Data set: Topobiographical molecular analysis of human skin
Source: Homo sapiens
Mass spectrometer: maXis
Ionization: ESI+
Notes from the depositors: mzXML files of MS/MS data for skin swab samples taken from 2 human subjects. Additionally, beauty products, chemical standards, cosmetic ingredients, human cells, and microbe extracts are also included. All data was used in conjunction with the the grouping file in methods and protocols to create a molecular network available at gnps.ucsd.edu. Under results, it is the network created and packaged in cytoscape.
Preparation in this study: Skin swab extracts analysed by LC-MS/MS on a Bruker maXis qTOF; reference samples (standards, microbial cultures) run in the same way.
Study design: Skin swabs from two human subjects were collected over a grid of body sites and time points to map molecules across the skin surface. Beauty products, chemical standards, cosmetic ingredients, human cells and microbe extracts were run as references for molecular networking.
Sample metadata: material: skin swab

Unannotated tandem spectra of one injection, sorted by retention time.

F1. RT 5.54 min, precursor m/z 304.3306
91.0543 / 0.553
103.0774 / 0.393
111.1126 / 0.303
113.0638 / 0.339
124.9966 / 0.411
141.1283 / 0.286
145.0902 / 0.339
170.1069 / 0.339
177.0003 / 0.357
191.1704 / 0.464
196.9979 / 0.411
212.2370 / 1.000
213.2415 / 0.553
225.1716 / 0.339
228.1228 / 0.429
229.1961 / 0.411
237.0949 / 0.375
242.1606 / 0.411
251.1530 / 0.446
261.1472 / 0.339
270.1390 / 0.393
270.2077 / 0.357
273.1340 / 0.375
285.1212 / 0.482
286.2772 / 0.411
297.1429 / 0.375

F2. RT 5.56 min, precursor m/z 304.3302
106.0845 / 0.189
113.0659 / 0.189
125.1345 / 0.197
126.9537 / 0.165
146.9932 / 0.244
155.1024 / 0.173
164.1035 / 0.197
167.0635 / 0.173
179.1042 / 0.228
179.1388 / 0.157
185.0922 / 0.181
189.1308 / 0.173
199.0684 / 0.173
204.0474 / 0.205
204.1070 / 0.157
205.1593 / 0.157
212.2372 / 1.000
213.2334 / 0.197
215.0491 / 0.165
221.0025 / 0.213
221.9671 / 0.197
225.0971 / 0.205
226.1035 / 0.165
229.0758 / 0.173
236.0675 / 0.189
241.1593 / 0.165
243.1394 / 0.205
245.0715 / 0.181
255.1452 / 0.157
259.2039 / 0.157
265.1367 / 0.181
284.2256 / 0.181
289.1776 / 0.157
290.1826 / 0.197
295.1586 / 0.213
302.2640 / 0.157

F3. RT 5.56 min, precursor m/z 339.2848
105.0334 / 0.041
141.0901 / 0.033
209.9887 / 0.030
216.0036 / 0.031
233.1910 / 0.033
266.2451 / 0.031
323.1239 / 0.047
336.8253 / 0.033
337.1057 / 1.000
337.2366 / 0.064

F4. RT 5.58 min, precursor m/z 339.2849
154.9390 / 0.031
163.0760 / 0.046
247.0706 / 0.032
279.1861 / 0.062
324.2613 / 0.031
337.1043 / 1.000
337.2391 / 0.034

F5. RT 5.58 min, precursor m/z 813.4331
105.0681 / 0.702
119.0843 / 0.511
123.0416 / 0.511
128.0627 / 0.766
129.0720 / 0.872
131.0840 / 0.766
141.0724 / 0.574
169.0981 / 0.511
171.1163 / 0.829
180.0900 / 0.638
183.1143 / 0.617
184.1170 / 0.914
191.1072 / 0.766
203.0971 / 0.532
207.1347 / 0.532
211.1348 / 0.511
215.1307 / 0.511
251.1817 / 0.766
252.1890 / 0.617
305.1368 / 0.532
311.2045 / 0.511
312.1994 / 0.723
323.1631 / 0.511
374.1020 / 0.553
381.7275 / 0.553
422.2422 / 0.553
431.2351 / 0.553
453.2196 / 1.000
469.3330 / 0.617
513.2494 / 0.574
665.8904 / 0.617
732.3678 / 0.659
793.4132 / 0.808
810.4028 / 0.617
811.2481 / 0.511
811.4901 / 0.617

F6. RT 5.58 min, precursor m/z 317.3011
105.0328 / 0.346
106.0379 / 0.084
123.1144 / 0.066
125.1012 / 0.050
141.1232 / 0.058
149.0593 / 1.000
150.0665 / 0.343
153.1278 / 0.058
155.1073 / 0.063
166.1653 / 0.063
175.1353 / 0.063
178.0812 / 0.071
184.0604 / 0.061
195.1810 / 0.042
203.1821 / 0.061
245.2290 / 0.058
257.8325 / 0.053
263.2314 / 0.066
272.1689 / 0.050
279.1603 / 0.053
281.2469 / 0.111
297.3041 / 0.058
299.2551 / 0.058
313.1664 / 0.050

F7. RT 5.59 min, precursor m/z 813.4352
94.0784 / 0.453
95.0874 / 0.453
106.0722 / 0.453
117.0667 / 0.679
123.0813 / 0.906
129.0699 / 1.000
136.1210 / 0.453
145.0998 / 0.698
147.1195 / 0.830
163.1142 / 0.472
175.1457 / 0.472
183.1194 / 0.661
208.0971 / 0.491
211.1443 / 0.698
219.1472 / 0.472
223.1520 / 0.642
237.1469 / 0.812
250.1866 / 0.510
251.1754 / 0.755
261.1472 / 0.472
311.2081 / 0.604
353.2022 / 0.472
360.2278 / 0.510
376.9606 / 0.491
411.2191 / 0.472
425.0124 / 0.491
453.2288 / 0.491
508.7499 / 0.491
513.2423 / 0.566
664.3468 / 0.472
669.3680 / 0.491
709.3071 / 0.906
733.3533 / 0.661
810.4056 / 0.849
811.3588 / 0.548
811.4001 / 0.472

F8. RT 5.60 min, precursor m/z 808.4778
117.0682 / 0.242
121.1003 / 0.159
149.0637 / 0.126
157.1019 / 0.126
167.0789 / 0.132
181.1023 / 0.203
185.1358 / 0.126
193.1188 / 0.121
195.1153 / 0.313
197.1458 / 0.121
198.0989 / 0.121
201.1326 / 0.181
312.1924 / 0.132
337.1019 / 0.137
351.1352 / 0.126
365.1348 / 0.121
369.2302 / 0.132
431.2407 / 0.220
462.3426 / 0.137
509.2680 / 0.143
513.2892 / 0.132
541.3140 / 0.121
541.7026 / 0.126
551.2857 / 0.143
595.3798 / 0.137
631.6400 / 0.137
633.2449 / 0.121
650.1162 / 0.137
666.3725 / 0.137
675.3636 / 0.137
719.8087 / 0.132
731.3471 / 1.000
732.3578 / 0.225
733.3549 / 0.181
805.4709 / 0.231
806.4287 / 0.121

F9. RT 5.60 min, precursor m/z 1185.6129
121.1042 / 0.276
145.0983 / 0.287
163.1040 / 0.266
201.1288 / 0.287
217.1111 / 0.298
218.1036 / 0.276
232.1220 / 0.308
255.1165 / 0.287
259.1525 / 0.266
260.1489 / 0.287
270.1194 / 0.266
443.2617 / 0.319
451.1086 / 0.298
503.2797 / 0.510
504.2904 / 0.287
601.3130 / 0.447
645.3101 / 0.330
706.3555 / 0.330
765.3425 / 0.330
825.3710 / 0.287
826.3628 / 0.479
885.3936 / 0.489
886.3776 / 0.308
945.4036 / 0.766
946.4131 / 0.383
1005.4276 / 1.000
1006.4283 / 0.606
1007.4226 / 0.266
1065.4504 / 0.628
1066.4539 / 0.925
1067.4434 / 0.457
1127.4578 / 0.351
1171.6392 / 0.298
1181.5322 / 0.500
1182.5365 / 0.394
1183.9481 / 0.287

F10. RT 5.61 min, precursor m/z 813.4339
93.0688 / 0.500
124.9922 / 0.521
129.0737 / 0.771
133.0947 / 0.458
143.0689 / 0.500
149.0322 / 0.542
157.0998 / 0.708
161.0589 / 0.521
165.0932 / 0.479
171.1134 / 0.854
181.1003 / 0.458
182.0966 / 0.583
182.1154 / 0.500
184.1251 / 0.521
196.1171 / 0.604
198.1381 / 0.458
201.0537 / 0.479
209.1403 / 0.625
223.1428 / 0.750
235.9819 / 0.542
253.0534 / 0.583
293.0344 / 0.562
293.1842 / 0.500
311.2038 / 1.000
312.1768 / 0.500
325.2251 / 0.458
337.1118 / 0.500
350.1450 / 0.458
419.2529 / 0.479
453.2296 / 0.542
455.2862 / 0.479
503.3116 / 0.479
572.7452 / 0.583
574.2614 / 0.562
786.3837 / 0.521
799.4728 / 0.542

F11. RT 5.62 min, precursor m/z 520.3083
105.0336 / 0.475
106.0341 / 0.062
117.0895 / 0.246
118.0941 / 0.067
121.0211 / 0.076
143.1046 / 0.070
145.1022 / 0.065
147.0727 / 0.059
163.0747 / 1.000
165.0855 / 0.065
177.0866 / 0.067
187.1492 / 0.070
189.0870 / 0.065
207.0708 / 0.126
221.1213 / 0.155
223.0911 / 0.088
247.2081 / 0.070
265.1050 / 0.147
273.1636 / 0.070
275.1586 / 0.067
280.1876 / 0.091
304.0923 / 0.067
313.2508 / 0.067
336.1433 / 0.070
337.0880 / 0.067
369.1959 / 0.067
370.1379 / 0.067
374.1557 / 0.070
389.1848 / 0.073
396.6746 / 0.062
426.7193 / 0.070
427.1655 / 0.067
493.5289 / 0.062
503.3291 / 0.106
504.1996 / 0.062
505.2314 / 0.065

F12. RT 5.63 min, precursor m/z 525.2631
105.0362 / 0.446
106.0354 / 0.207
107.0862 / 0.190
109.0974 / 0.198
121.1065 / 0.207
132.0761 / 0.190
139.0783 / 0.215
139.1158 / 0.380
149.0157 / 0.198
149.1391 / 0.198
171.1251 / 0.231
199.1684 / 1.000
200.1742 / 0.281
213.1089 / 0.190
215.1046 / 0.223
219.0591 / 0.198
219.1710 / 0.231
223.1714 / 0.207
249.1125 / 0.215
253.1465 / 0.223
261.1024 / 0.281
267.2049 / 0.190
273.0751 / 0.215
303.1537 / 0.207
305.1047 / 0.273
368.1426 / 0.207
466.8212 / 0.215
471.3469 / 0.198
473.3536 / 0.190
487.3637 / 0.223
489.3615 / 0.347
505.3583 / 0.289
507.3331 / 0.265
507.3736 / 0.355
523.2864 / 0.248
523.3391 / 0.265

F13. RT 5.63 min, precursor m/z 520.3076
95.0859 / 0.071
104.1062 / 0.094
105.0081 / 0.077
105.0332 / 0.174
106.0374 / 0.118
117.0911 / 0.381
121.0321 / 0.083
124.9945 / 0.109
143.1118 / 0.068
163.0756 / 1.000
164.0792 / 0.077
184.0708 / 0.159
185.0869 / 0.068
190.1274 / 0.100
213.1089 / 0.071
217.1535 / 0.080
221.1182 / 0.162
222.1242 / 0.109
239.1332 / 0.089
241.1454 / 0.068
253.1402 / 0.074
275.2016 / 0.065
293.1844 / 0.086
309.2104 / 0.074
323.1412 / 0.086
367.2513 / 0.065
369.1391 / 0.100
370.1494 / 0.068
391.2371 / 0.071
397.1581 / 0.091
406.2233 / 0.071
419.2084 / 0.133
472.2753 / 0.068
503.2252 / 0.147
510.0023 / 0.077
517.3170 / 0.080

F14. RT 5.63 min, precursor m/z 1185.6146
95.0498 / 0.273
129.0705 / 0.434
143.0838 / 0.263
156.0895 / 0.283
191.0881 / 0.283
195.1126 / 0.495
223.1150 / 0.263
229.1000 / 0.273
233.1358 / 0.293
245.1325 / 0.536
260.1524 / 0.263
298.1757 / 0.263
332.6823 / 0.293
365.2263 / 0.353
443.2676 / 0.293
503.2699 / 0.303
684.3290 / 0.283
705.3321 / 0.303
706.3168 / 0.273
765.3323 / 0.404
766.3383 / 0.283
767.3441 / 0.273
825.3653 / 0.364
885.3906 / 0.545
887.3807 / 0.303
945.4129 / 1.000
1005.4228 / 0.808
1006.4360 / 0.707
1065.4445 / 0.576
1066.4475 / 0.455
1067.4517 / 0.273
1125.4656 / 0.424
1126.4658 / 0.364
1133.6929 / 0.273
1180.5270 / 0.374
1181.5522 / 0.778

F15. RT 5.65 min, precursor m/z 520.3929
104.1068 / 0.555
105.0321 / 0.648
117.0915 / 0.445
119.0889 / 0.220
125.0002 / 0.313
127.1173 / 0.137
149.0260 / 0.143
163.0762 / 1.000
184.0744 / 0.918
207.1348 / 0.121
217.1975 / 0.143
219.0856 / 0.126
222.1233 / 0.121
285.1617 / 0.132
297.0164 / 0.143
316.1784 / 0.126
318.6615 / 0.121
321.1578 / 0.121
337.1039 / 0.220
338.6743 / 0.126
351.1914 / 0.121
355.1856 / 0.154
357.0916 / 0.121
360.9983 / 0.148
361.6710 / 0.148
370.1442 / 0.121
403.6547 / 0.132
432.1622 / 0.148
475.7555 / 0.165
493.2996 / 0.132
501.3347 / 0.132
502.3327 / 0.269
503.3251 / 0.209
517.3884 / 0.154
518.2791 / 0.181
518.4103 / 0.148

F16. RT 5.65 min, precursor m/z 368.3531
91.0544 / 0.091
105.0713 / 0.100
106.0866 / 0.187
121.0999 / 0.130
122.1040 / 0.091
135.1209 / 0.083
137.1437 / 0.104
149.0978 / 0.083
165.0907 / 0.104
175.1590 / 0.087
179.1459 / 0.104
193.0582 / 0.083
205.1195 / 0.091
209.1167 / 0.100
239.1844 / 0.091
239.9291 / 0.100
243.0992 / 0.096
249.1156 / 0.104
251.1595 / 0.096
252.0930 / 0.083
277.2187 / 0.143
278.2145 / 0.091
281.1704 / 0.109
282.1781 / 0.091
306.2041 / 0.083
307.2646 / 0.370
308.2663 / 0.152
331.2261 / 0.087
335.1309 / 0.100
347.1642 / 0.104
351.2100 / 0.087
351.2490 / 0.217
366.1358 / 1.000
366.3708 / 0.165

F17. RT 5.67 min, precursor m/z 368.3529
88.0704 / 0.050
95.0471 / 0.047
106.0845 / 0.056
137.0319 / 0.045
141.1162 / 0.047
151.1171 / 0.050
155.1074 / 0.050
163.0737 / 0.047
165.1316 / 0.050
167.1061 / 0.047
170.0759 / 0.054
180.0580 / 0.059
204.1383 / 0.047
210.1270 / 0.047
213.1524 / 0.047
221.7836 / 0.050
226.1215 / 0.063
232.1010 / 0.059
235.1581 / 0.047
255.1103 / 0.056
257.1021 / 0.059
259.2072 / 0.052
267.1705 / 0.047
281.2371 / 0.050
282.1714 / 0.047
287.1695 / 0.050
291.1860 / 0.061
306.1971 / 0.059
307.2631 / 0.106
308.2656 / 0.081
321.2190 / 0.050
325.1463 / 0.047
335.2182 / 0.054
349.2491 / 0.047
365.1295 / 0.099
366.1399 / 1.000

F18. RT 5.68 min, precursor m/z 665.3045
129.0569 / 0.067
161.1347 / 0.064
185.0084 / 0.059
195.1189 / 0.061
195.9836 / 0.061
197.0120 / 0.061
197.0511 / 0.064
205.1879 / 0.075
209.0506 / 0.075
245.0124 / 0.073
251.1343 / 0.061
261.1377 / 0.059
265.1045 / 0.061
269.0717 / 0.059
281.1637 / 0.067
325.1930 / 0.073
335.1745 / 0.064
337.1049 / 0.478
338.1054 / 0.120
343.1454 / 0.070
349.1674 / 0.067
351.1207 / 1.000
352.1236 / 0.274
353.1198 / 0.067
365.1312 / 0.073
369.1884 / 0.067
377.2157 / 0.064
391.1073 / 0.070
459.2802 / 0.070
484.3674 / 0.070
489.2674 / 0.070
515.1697 / 0.073
629.3740 / 0.061
637.5403 / 0.067
648.4297 / 0.081
663.4045 / 0.103

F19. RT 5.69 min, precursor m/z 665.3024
121.1020 / 0.064
149.1099 / 0.049
159.1222 / 0.049
171.1120 / 0.051
185.1003 / 0.066
191.0303 / 0.054
211.1542 / 0.051
225.1456 / 0.051
233.0736 / 0.049
247.1362 / 0.049
266.0764 / 0.049
273.2294 / 0.064
289.1911 / 0.051
289.2215 / 0.051
291.1995 / 0.059
297.1499 / 0.061
307.0256 / 0.061
308.7594 / 0.066
315.1539 / 0.051
337.1047 / 0.723
338.1053 / 0.167
339.0951 / 0.056
343.6611 / 0.061
351.1199 / 1.000
352.1219 / 0.177
353.1164 / 0.051
354.1408 / 0.059
359.2550 / 0.064
385.7038 / 0.051
439.3043 / 0.051
477.3047 / 0.059
498.2885 / 0.059
515.5035 / 0.054
663.3267 / 0.051
663.3936 / 0.061
663.4283 / 0.066

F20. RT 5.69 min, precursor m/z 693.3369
107.0841 / 0.060
138.0952 / 0.057
165.1264 / 0.065
171.0366 / 0.060
187.0639 / 0.062
201.1270 / 0.054
220.1167 / 0.060
227.0611 / 0.057
261.1248 / 0.057
283.9977 / 0.054
294.0768 / 0.057
333.1900 / 0.054
335.1489 / 0.065
348.2317 / 0.065
351.1214 / 0.609
352.1231 / 0.181
353.1284 / 0.054
365.1365 / 1.000
366.1369 / 0.251
373.2180 / 0.054
381.1082 / 0.096
383.1778 / 0.073
403.2192 / 0.086
405.2699 / 0.073
407.0329 / 0.060
428.9730 / 0.062
438.0342 / 0.060
465.3058 / 0.070
492.5136 / 0.057
506.2911 / 0.057
507.2355 / 0.073
528.9837 / 0.067
553.2535 / 0.065
556.8180 / 0.057
678.3484 / 0.080
691.3911 / 0.065

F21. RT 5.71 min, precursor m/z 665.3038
91.0581 / 0.051
147.1161 / 0.045
149.0977 / 0.076
153.1499 / 0.043
167.1072 / 0.045
173.0972 / 0.042
197.0454 / 0.042
210.1154 / 0.106
217.1563 / 0.042
221.1325 / 0.047
225.0106 / 0.047
227.1360 / 0.042
260.0913 / 0.042
271.1661 / 0.045
272.2192 / 0.055
298.1102 / 0.045
321.2075 / 0.047
337.1060 / 0.812
338.1101 / 0.153
339.1105 / 0.070
349.1400 / 0.042
351.1219 / 1.000
352.1221 / 0.234
352.2874 / 0.045
383.2167 / 0.047
390.1915 / 0.047
396.2234 / 0.043
396.2805 / 0.051
419.7212 / 0.043
426.7891 / 0.043
488.8275 / 0.045
495.7752 / 0.047
650.4054 / 0.068
661.3918 / 0.055
662.3467 / 0.066
663.4370 / 0.077

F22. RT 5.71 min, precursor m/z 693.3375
121.0758 / 0.070
125.0945 / 0.091
135.0838 / 0.070
163.0750 / 0.077
177.0850 / 0.074
194.0788 / 0.094
204.0814 / 0.070
205.0255 / 0.074
235.0940 / 0.074
258.0560 / 0.070
267.1249 / 0.084
271.1792 / 0.074
285.1179 / 0.070
294.2132 / 0.077
319.2187 / 0.077
351.1206 / 0.742
352.1237 / 0.097
363.2135 / 0.084
365.1339 / 1.000
366.1357 / 0.359
379.2457 / 0.077
385.1495 / 0.084
385.2003 / 0.081
401.1060 / 0.074
408.2612 / 0.091
412.2115 / 0.087
453.6756 / 0.081
468.7043 / 0.074
591.3699 / 0.081
596.3429 / 0.074
625.2605 / 0.074
657.3834 / 0.074
664.1368 / 0.087
690.3790 / 0.077
691.3289 / 0.101
691.3870 / 0.097

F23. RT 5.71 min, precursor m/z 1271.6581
161.0968 / 0.126
195.1161 / 0.181
205.1035 / 0.158
221.1296 / 0.228
285.1602 / 0.158
356.2316 / 0.177
469.2700 / 0.177
529.2963 / 0.372
589.3241 / 0.154
590.3115 / 0.163
610.1060 / 0.163
649.3342 / 0.149
776.6128 / 0.154
791.3696 / 0.186
792.4144 / 0.154
793.3706 / 0.149
851.3723 / 0.144
852.4077 / 0.223
912.3892 / 0.126
971.4387 / 0.177
972.4189 / 0.126
1031.4427 / 0.247
1032.4558 / 0.205
1033.4447 / 0.149
1049.4703 / 0.130
1091.4615 / 0.526
1092.4788 / 0.363
1093.4789 / 0.130
1151.4819 / 1.000
1152.4805 / 0.233
1153.4945 / 0.186
1211.5092 / 0.363
1212.5128 / 0.349
1267.5803 / 0.303
1268.5834 / 0.167
1269.6127 / 0.130

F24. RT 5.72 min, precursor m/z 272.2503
90.0546 / 0.612
91.0601 / 0.067
92.0569 / 0.083
95.0870 / 0.278
96.0869 / 0.064
97.1049 / 0.061
109.1020 / 0.350
110.1039 / 0.112
113.0955 / 0.147
123.1155 / 0.056
133.0993 / 0.083
135.0838 / 0.056
137.0924 / 0.064
140.1188 / 0.067
157.1194 / 0.061
163.1518 / 0.053
165.1624 / 0.187
166.1678 / 0.051
170.1095 / 0.067
181.1561 / 0.051
183.0798 / 0.070
183.1754 / 1.000
184.1754 / 0.112
206.0858 / 0.059
215.1949 / 0.053
222.0944 / 0.094
238.0786 / 0.067
254.2119 / 0.243
255.2181 / 0.061
270.3113 / 0.118

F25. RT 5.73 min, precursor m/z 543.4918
105.0370 / 0.057
125.0211 / 0.049
132.0486 / 0.057
143.1050 / 0.089
147.1209 / 0.051
157.1225 / 0.051
168.0955 / 0.049
175.1142 / 0.053
215.1735 / 0.059
257.0700 / 0.055
272.1459 / 0.049
272.2215 / 1.000
273.2247 / 0.096
274.2264 / 0.068
275.1585 / 0.051
285.2186 / 0.053
291.2062 / 0.049
331.1969 / 0.074
337.1066 / 0.102
365.2716 / 0.049
367.1314 / 0.049
410.1957 / 0.049
430.7371 / 0.055
431.2861 / 0.055
452.1989 / 0.062
489.3532 / 0.055
490.3892 / 0.057
498.3328 / 0.051
499.0121 / 0.051
503.3205 / 0.053
507.3615 / 0.079
507.5038 / 0.066
510.7206 / 0.051
522.3395 / 0.051
523.3969 / 0.089
541.3177 / 0.057

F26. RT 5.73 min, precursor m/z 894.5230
91.0543 / 0.252
95.0839 / 0.266
121.0714 / 0.237
133.0998 / 0.252
136.9341 / 0.194
141.0712 / 0.216
155.0873 / 0.288
169.0993 / 0.554
177.0877 / 0.223
183.1130 / 0.338
195.1128 / 0.309
196.1199 / 0.266
201.1326 / 0.259
205.1052 / 0.173
207.1153 / 0.331
209.1268 / 0.223
221.1317 / 0.288
248.1656 / 0.230
266.1807 / 0.173
277.1944 / 0.245
284.1934 / 0.194
349.1821 / 0.230
375.2275 / 0.187
397.2228 / 0.309
397.2491 / 0.180
451.2058 / 0.194
457.2544 / 0.374
482.7758 / 0.187
517.2822 / 0.518
605.6501 / 0.194
624.2833 / 0.230
697.3432 / 0.281
817.3851 / 1.000
818.3881 / 0.489
819.4030 / 0.273
892.4894 / 0.230

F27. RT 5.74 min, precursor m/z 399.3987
296.2943 / 1.000
297.2957 / 0.227

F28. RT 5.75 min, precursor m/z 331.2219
105.0329 / 0.602
106.0353 / 0.034
123.1100 / 0.034
129.0885 / 0.032
132.0531 / 0.039
149.0595 / 1.000
150.0631 / 0.088
155.1023 / 0.041
163.0736 / 0.037
175.9861 / 0.032
223.1297 / 0.037
240.2370 / 0.034
249.0464 / 0.036
251.1341 / 0.039
261.0894 / 0.049
277.6972 / 0.041
289.1944 / 0.034
302.1954 / 0.032
304.1790 / 0.032
309.1647 / 0.036
329.3253 / 0.044

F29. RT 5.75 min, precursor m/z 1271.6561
91.0569 / 0.337
105.0697 / 0.587
121.0626 / 0.467
167.0866 / 0.337
186.1025 / 0.294
201.1354 / 0.283
205.1006 / 0.294
219.1165 / 0.500
231.1175 / 0.402
236.1407 / 0.304
241.1655 / 0.391
248.1593 / 0.381
291.1588 / 0.283
365.2223 / 0.283
419.0371 / 0.315
469.2762 / 0.478
529.2998 / 0.391
595.2441 / 0.294
649.3328 / 0.283
731.3542 / 0.304
791.3616 / 0.304
851.3737 / 0.826
852.3943 / 0.294
913.3952 / 0.294
971.4377 / 0.478
972.4269 / 0.435
1031.4409 / 0.555
1091.4742 / 0.413
1092.4696 / 0.707
1151.4717 / 0.903
1152.4888 / 1.000
1153.5094 / 0.294
1211.5117 / 0.989
1212.5123 / 0.478
1213.5276 / 0.359
1268.5952 / 0.435

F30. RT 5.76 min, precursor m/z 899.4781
95.0568 / 0.569
99.0443 / 0.431
105.0692 / 0.759
117.0732 / 0.707
119.0845 / 0.586
129.0714 / 0.397
131.0827 / 0.397
133.1042 / 0.431
167.1432 / 0.466
169.0998 / 0.845
184.0739 / 0.414
195.1189 / 0.397
221.1339 / 0.552
273.0027 / 0.414
277.1935 / 1.000
337.2089 / 0.724
479.2247 / 0.431
481.2612 / 0.397
493.1537 / 0.466
539.2664 / 0.793
599.2785 / 0.431
600.2912 / 0.431
628.7255 / 0.414
638.3687 / 0.483
652.8517 / 0.414
659.3043 / 0.655
688.8853 / 0.397
720.3235 / 0.776
811.5143 / 0.397
820.3909 / 0.466
840.3600 / 0.431
848.3985 / 0.466
850.3546 / 0.414
894.7760 / 0.397
895.4367 / 0.483
896.4348 / 0.448

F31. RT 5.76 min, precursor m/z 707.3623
125.0967 / 0.063
143.0951 / 0.071
166.0910 / 0.065
188.0850 / 0.068
189.0870 / 0.052
192.0980 / 0.060
222.1567 / 0.099
227.0551 / 0.071
276.8994 / 0.060
279.9914 / 0.055
281.0703 / 0.055
311.2132 / 0.055
313.1382 / 0.055
339.1756 / 0.058
346.2385 / 0.073
361.2626 / 0.055
363.1848 / 0.060
365.1349 / 1.000
366.1371 / 0.236
367.1375 / 0.055
393.7262 / 0.055
399.2468 / 0.058
402.2896 / 0.055
408.1447 / 0.055
413.2537 / 0.055
428.2033 / 0.065
431.2862 / 0.065
468.1751 / 0.055
547.3769 / 0.065
572.2077 / 0.058
586.8051 / 0.055
594.6719 / 0.055
603.2014 / 0.068
692.4069 / 0.055
704.4126 / 0.055
705.4374 / 0.071

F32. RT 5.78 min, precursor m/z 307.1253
105.0334 / 0.065
109.1010 / 0.069
125.0961 / 0.037
135.0815 / 0.081
151.1115 / 0.080
153.0919 / 0.181
163.0748 / 0.452
164.0792 / 0.033
165.0913 / 0.066
171.1016 / 0.135
177.1269 / 0.055
193.1212 / 0.053
201.1637 / 0.040
205.1574 / 0.038
207.1404 / 0.034
245.1891 / 0.087
247.2082 / 0.035
263.2011 / 0.144
264.2085 / 0.034
273.1884 / 0.066
274.1891 / 0.054
291.1953 / 1.000
292.2016 / 0.092

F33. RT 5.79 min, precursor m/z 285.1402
91.0546 / 0.057
105.0328 / 0.476
108.0884 / 0.077
112.1251 / 0.074
115.0747 / 0.071
121.0933 / 0.062
129.0750 / 0.060
133.1040 / 0.077
137.0971 / 0.057
155.0455 / 0.060
159.0718 / 0.071
160.9883 / 0.089
163.0755 / 1.000
164.0776 / 0.137
177.1671 / 0.074
194.1066 / 0.068
195.1189 / 0.060
205.2021 / 0.083
217.1964 / 0.101
249.0465 / 0.065
251.2035 / 0.137
256.2134 / 0.057
267.1445 / 0.089
267.2745 / 0.057
268.1430 / 0.060
268.2668 / 0.062
269.2034 / 0.060
283.1462 / 0.042

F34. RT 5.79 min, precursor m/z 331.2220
105.0332 / 0.396
112.1314 / 0.040
121.1042 / 0.033
125.0990 / 0.059
148.0605 / 0.037
149.0595 / 1.000
150.0648 / 0.086
163.0750 / 0.032
165.1315 / 0.037
189.1007 / 0.033
197.1221 / 0.032
235.0971 / 0.036
237.1807 / 0.030
249.2223 / 0.030
259.1783 / 0.033
267.2777 / 0.040
286.1361 / 0.032
286.1798 / 0.036
289.1530 / 0.099
295.1962 / 0.060
307.1559 / 0.030
329.7152 / 0.032

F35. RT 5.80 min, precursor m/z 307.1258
101.0130 / 0.047
105.0337 / 0.088
109.0642 / 0.038
109.1001 / 0.104
115.0066 / 0.036
117.0668 / 0.047
135.0817 / 0.036
151.1123 / 0.041
153.0932 / 0.070
163.0748 / 1.000
164.0783 / 0.129
165.0909 / 0.063
171.1043 / 0.047
173.0929 / 0.041
175.1223 / 0.036
179.1469 / 0.048
183.1043 / 0.045
188.1070 / 0.039
192.1092 / 0.041
198.0488 / 0.048
206.0832 / 0.052
211.1660 / 0.038
215.0522 / 0.038
219.0945 / 0.036
231.1117 / 0.036
235.1552 / 0.036
243.0900 / 0.041
245.1875 / 0.063
247.1990 / 0.038
250.1429 / 0.048
259.1657 / 0.059
263.2008 / 0.102
288.1746 / 0.048
291.1955 / 0.457
297.7091 / 0.041
305.2413 / 0.041

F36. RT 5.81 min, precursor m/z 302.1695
105.0323 / 0.238
113.0999 / 0.057
123.0815 / 0.057
125.0346 / 0.048
151.1099 / 0.048
162.0573 / 0.052
163.0758 / 1.000
164.0787 / 0.136
173.0499 / 0.060
181.1617 / 0.052
187.1157 / 0.050
187.1484 / 0.057
195.0857 / 0.055
199.8829 / 0.045
215.0464 / 0.048
223.1478 / 0.045
232.1314 / 0.052
234.1015 / 0.060
249.1879 / 0.060
270.1982 / 0.050
282.3018 / 0.055
286.0253 / 0.062
292.0792 / 0.045
294.1350 / 0.064

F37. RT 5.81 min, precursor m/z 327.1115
95.0472 / 0.511
95.0879 / 0.447
105.0306 / 0.447
109.1016 / 0.447
117.0023 / 0.489
121.1021 / 0.447
140.0578 / 0.404
149.0591 / 0.468
151.0439 / 0.425
152.0155 / 0.489
152.0621 / 0.893
153.0671 / 0.489
163.0710 / 0.468
168.0589 / 0.425
171.0861 / 0.489
187.0260 / 0.936
187.1157 / 0.425
191.0058 / 0.532
205.1082 / 0.468
211.1082 / 0.425
215.0314 / 1.000
216.8871 / 0.617
221.1357 / 0.532
226.0738 / 0.447
229.1122 / 0.425
232.1799 / 0.468
233.0350 / 0.745
234.0559 / 0.447
251.1596 / 0.489
254.1302 / 0.681
256.1181 / 0.660
263.1885 / 0.425
271.2450 / 0.489
285.2775 / 0.425
289.1516 / 0.809
295.1999 / 0.489

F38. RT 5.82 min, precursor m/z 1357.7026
156.0871 / 0.139
167.0883 / 0.237
207.1148 / 0.162
213.1207 / 0.144
223.1537 / 0.144
237.1197 / 0.150
279.1705 / 0.139
283.1648 / 0.139
297.1639 / 0.214
304.1620 / 0.168
309.1826 / 0.156
321.1687 / 0.139
330.1850 / 0.150
399.2127 / 0.133
435.2782 / 0.144
676.3602 / 0.243
788.2311 / 0.133
997.4429 / 0.168
998.4563 / 0.225
1057.4734 / 0.144
1058.4724 / 0.260
1112.1410 / 0.139
1117.4626 / 0.156
1118.4927 / 0.248
1119.4957 / 0.150
1177.4976 / 0.301
1178.5170 / 0.150
1237.5265 / 1.000
1238.5205 / 0.272
1239.5498 / 0.214
1297.5431 / 0.457
1298.5458 / 0.324
1298.6427 / 0.150
1299.5505 / 0.254
1353.5995 / 0.156
1355.5311 / 0.202

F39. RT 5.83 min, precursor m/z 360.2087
105.0337 / 0.299
106.0354 / 0.051
107.0389 / 0.049
163.0761 / 1.000
164.0785 / 0.176
166.0758 / 0.040
177.0879 / 0.042
189.0653 / 0.049
223.1300 / 0.040
235.1369 / 0.040
244.9161 / 0.044
255.0914 / 0.044
259.1689 / 0.047
279.1973 / 0.032
283.0272 / 0.049
307.2175 / 0.049
309.1511 / 0.040
324.2588 / 0.042
354.1711 / 0.047
358.2304 / 0.047

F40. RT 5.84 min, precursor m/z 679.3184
119.0890 / 0.031
128.0629 / 0.031
147.1211 / 0.032
184.1199 / 0.031
224.1587 / 0.031
242.0589 / 0.034
337.1045 / 0.461
338.1064 / 0.183
365.1355 / 1.000
366.1379 / 0.235
367.1435 / 0.047
445.2923 / 0.031
488.7577 / 0.036
507.2137 / 0.032
563.3730 / 0.031
619.4037 / 0.034
641.4574 / 0.031
659.3760 / 0.032
677.3948 / 0.036
